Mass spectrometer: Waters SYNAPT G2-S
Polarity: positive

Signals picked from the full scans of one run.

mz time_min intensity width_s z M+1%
612.2954 9.66 2.5e3 12 - -
162.3696 9.66 1.8e3 20 - -
367.1484 9.66 1.7e3 16 - -
170.0323 9.72 3.3e3 15 - -
162.2728 9.72 2.8e3 20 - -
162.3469 9.72 2.5e3 25 - -
162.2460 9.72 2.3e3 20 3 30
162.3608 9.72 2.0e3 20 - -
162.4706 9.72 1.7e3 25 - -
162.2551 9.72 1.7e3 20 - -
132.0770 9.86 8.2e4 20 1 5
190.1437 9.86 2.0e4 21 1 12
144.1021 9.86 5.4e3 17 - -
302.1588 9.86 4.0e3 12 - -
316.1746 9.86 2.7e3 25 1 27
114.0663 9.86 1.7e3 20 - -
118.0863 10.00 1.5e4 24 - -
190.1186 10.00 5.8e3 12 - -
100.0759 10.00 4.7e3 17 - -
192.1230 10.00 2.4e3 33 - -
130.0499 10.08 8.2e4 15 - -
222.9877 10.08 8.8e3 20 - -
185.0320 10.08 6.8e3 12 - -
124.0869 10.08 4.8e3 33 1 9
170.0924 10.08 3.9e3 37 1 9
207.0137 10.08 3.5e3 17 - -
102.0550 10.08 2.5e3 17 - -
304.1744 10.13 1.2e5 17 1 15
385.1270 10.13 8.2e4 17 1 17
136.0618 10.13 2.6e4 17 - -
146.0923 10.13 2.4e4 20 1 6
745.4154 10.13 2.2e4 17 1 41
250.0736 10.13 1.6e4 17 - -
134.0269 10.13 1.0e4 17 - -
129.0657 10.13 3.8e3 17 - -
110.0713 10.19 6.6e4 20 1 6
176.1029 10.19 5.3e4 15 1 8
156.0768 10.19 4.2e4 20 1 7
229.1542 10.19 1.8e4 20 1 14
216.1229 10.19 8.9e3 20 - -
130.0974 10.19 8.4e3 15 - -
276.1545 10.19 7.0e3 15 - -
213.1229 10.19 2.9e3 37 - -
422.1035 10.19 2.8e3 15 - -
236.1489 10.19 2.5e3 25 - -
134.0812 10.19 1.8e3 24 - -
334.1848 10.27 6.9e4 13 - -
359.2023 10.27 5.1e4 17 1 17
231.1696 10.27 1.1e4 20 1 14
834.2355 10.27 1.1e4 304 - -
240.2319 10.27 3.1e3 32 1 23
678.2857 10.27 2.1e3 17 - -
196.0965 10.27 1.7e3 13 - -
216.0139 10.27 1.7e3 17 - -
146.1177 10.33 1.6e5 17 1 7
217.1290 10.33 9.4e3 17 1 11
288.2273 10.33 4.3e3 17 - -
123.0553 10.33 3.1e3 25 - -
332.1692 10.41 1.4e4 17 - -
161.0921 10.41 1.1e4 12 - -
290.1592 10.47 3.0e5 17 1 14
176.1280 10.47 1.1e4 17 - -
231.0854 10.47 4.6e3 12 - -
160.1333 10.55 5.0e5 15 1 8
101.0598 10.55 4.5e4 15 1 5
217.1045 10.55 5.8e3 53 - -
200.0403 10.55 2.1e3 32 - -
261.1310 10.55 1.8e3 32 - -
128.9537 10.61 7.3e4 25 1 1
276.1439 10.61 5.6e4 12 1 14
274.9094 10.61 1.6e4 20 - -
446.8446 10.61 1.1e4 20 - -
380.8733 10.61 1.0e4 20 - -
234.9176 10.61 9.2e3 20 - -
316.9201 10.61 6.7e3 20 - -
144.9275 10.61 6.4e3 44 - -
552.8078 10.61 5.8e3 20 - -
486.8364 10.61 4.8e3 20 - -
252.1441 10.61 3.9e3 17 - -
356.9128 10.61 3.5e3 20 - -
217.1547 10.61 3.3e3 17 - -
422.8838 10.61 3.2e3 20 - -
658.7726 10.61 2.8e3 20 - -
592.7993 10.61 2.8e3 15 - -
462.8761 10.61 2.6e3 20 - -
356.8549 10.61 2.3e3 29 - -
233.1491 10.61 2.1e3 17 - -
396.8460 10.61 1.9e3 24 - -
290.8836 10.61 1.8e3 29 - -
636.7905 10.61 1.8e3 15 - -
462.8177 10.61 1.8e3 20 - -
334.1850 10.67 1.6e4 15 - -
340.8812 10.67 1.5e4 20 - -
198.9741 10.67 6.7e3 15 - -
164.9305 10.67 1.8e3 15 - -
365.1042 10.75 4.4e5 20 1 11
280.0916 10.75 2.0e5 17 1 8
258.1098 10.75 2.0e5 17 1 8
104.1072 10.75 1.2e5 17 1 5
221.0184 10.75 6.6e4 17 1 5
267.0444 10.75 3.3e4 17 1 9
289.0263 10.75 1.3e4 17 - -
184.0735 10.75 8.8e3 17 - -
296.0655 10.75 8.6e3 17 - -
325.1117 10.75 8.4e3 20 - -
147.0024 10.75 6.6e3 13 - -
245.0627 10.75 6.0e3 17 - -
163.0599 10.75 5.9e3 20 - -
707.2181 10.75 5.7e3 13 - -
207.0237 10.75 5.1e3 17 - -
177.0131 10.75 3.5e3 13 - -
394.9902 10.75 3.5e3 17 - -
104.9923 10.75 2.9e3 20 - -
387.0870 10.75 2.6e3 13 - -
305.0833 10.75 2.1e3 17 - -
125.0003 10.75 1.8e3 17 - -
145.0496 10.81 1.0e4 20 - -
381.0781 10.81 7.6e3 20 - -
127.0392 10.81 2.9e3 24 - -
360.1477 10.81 2.2e3 17 - -
129.1022 10.81 2.2e3 29 - -
320.1689 10.81 1.9e3 20 - -
369.2120 10.89 1.8e4 20 1 20
357.2119 10.89 1.3e4 25 1 20
307.1568 10.89 5.0e3 13 - -
189.1229 10.89 3.9e3 17 - -
203.0528 10.89 2.0e3 25 - -
164.9204 10.94 1.9e4 17 - -
305.1093 10.94 7.5e3 12 - -
204.9129 10.94 3.5e3 17 - -
310.8758 10.94 1.8e3 17 - -
273.1665 10.94 1.8e3 70 - -
304.1607 11.02 5.4e3 12 - -
260.1710 11.02 4.8e3 20 - -
261.1442 11.08 1.1e5 17 1 12
310.1754 11.08 5.4e3 32 1 29
215.1387 11.08 3.3e3 12 - -
762.2150 11.08 3.1e3 296 1 38
348.0693 11.14 2.2e4 15 1 13
136.0619 11.14 7.3e3 24 - -
478.1055 11.28 9.7e3 12 1 22
500.0877 11.28 3.0e3 12 - -
380.1291 11.28 2.6e3 12 - -
401.2124 11.36 6.6e3 17 1 23
836.2344 11.36 3.0e3 211 - -
198.0891 11.42 4.4e3 17 - -
784.9417 11.62 6.6e3 15 - -
586.1740 11.70 4.6e4 17 1 24
688.1889 11.70 1.1e4 17 1 30
542.1843 11.70 9.4e3 17 - -
608.1559 11.70 8.5e3 17 - -
646.1392 11.70 5.1e3 17 - -
670.1773 11.70 3.9e3 17 - -
156.1022 11.70 3.6e3 17 - -
630.1337 11.70 2.0e3 17 - -
457.1673 11.84 1.9e3 13 - -
664.1681 11.89 3.9e4 12 1 26
427.0933 11.89 2.4e4 12 1 21
298.0519 11.89 2.0e4 12 - -
449.0747 11.89 6.3e3 12 - -
686.1507 11.89 4.5e3 12 - -
566.1907 11.89 2.7e3 12 - -
352.0605 11.89 1.8e3 12 - -
312.1646 11.97 1.8e3 28 - -
613.1562 12.45 1.0e5 12 1 24
325.1121 12.45 2.0e4 20 1 17
527.1555 12.51 2.9e4 20 1 19
543.1292 12.51 2.7e4 17 1 20
355.0714 12.51 7.8e3 20 - -
635.1380 12.51 7.7e3 12 - -
145.0497 12.51 6.9e3 20 - -
163.0601 12.51 5.1e3 20 - -
240.2320 12.51 4.2e3 281 1 21
487.1645 12.51 2.9e3 17 - -
268.2631 12.51 1.7e3 247 1 23
356.0691 12.51 1.7e3 219 - -
184.0734 12.92 1.6e5 15 1 6
262.0502 12.92 1.6e4 15 - -
286.0865 12.92 8.6e3 15 - -
125.0000 12.92 7.9e3 15 - -
222.0291 12.92 3.1e3 15 - -
206.0553 12.92 2.4e3 15 - -
138.9514 13.51 2.9e3 224 - -
689.2066 13.73 5.6e3 20 - -
705.1803 13.73 5.2e3 17 - -
487.1627 13.73 2.6e3 17 - -
399.0345 13.73 2.0e3 186 - -
325.1117 13.79 3.1e3 17 - -
162.9876 13.79 2.9e3 243 - -
170.9775 13.98 4.2e3 231 - -
172.1079 14.20 2.6e3 28 - -
203.1501 14.34 3.7e4 28 1 11
158.1290 14.34 2.6e3 28 - -
116.0707 14.34 2.6e3 41 - -
177.0033 14.40 3.3e3 227 - -
166.1073 14.46 1.7e3 293 - -
198.9722 14.54 2.5e3 204 - -
150.1126 14.54 2.4e3 321 - -
246.1810 14.60 2.4e4 32 1 13
205.0344 14.60 5.3e3 231 - -
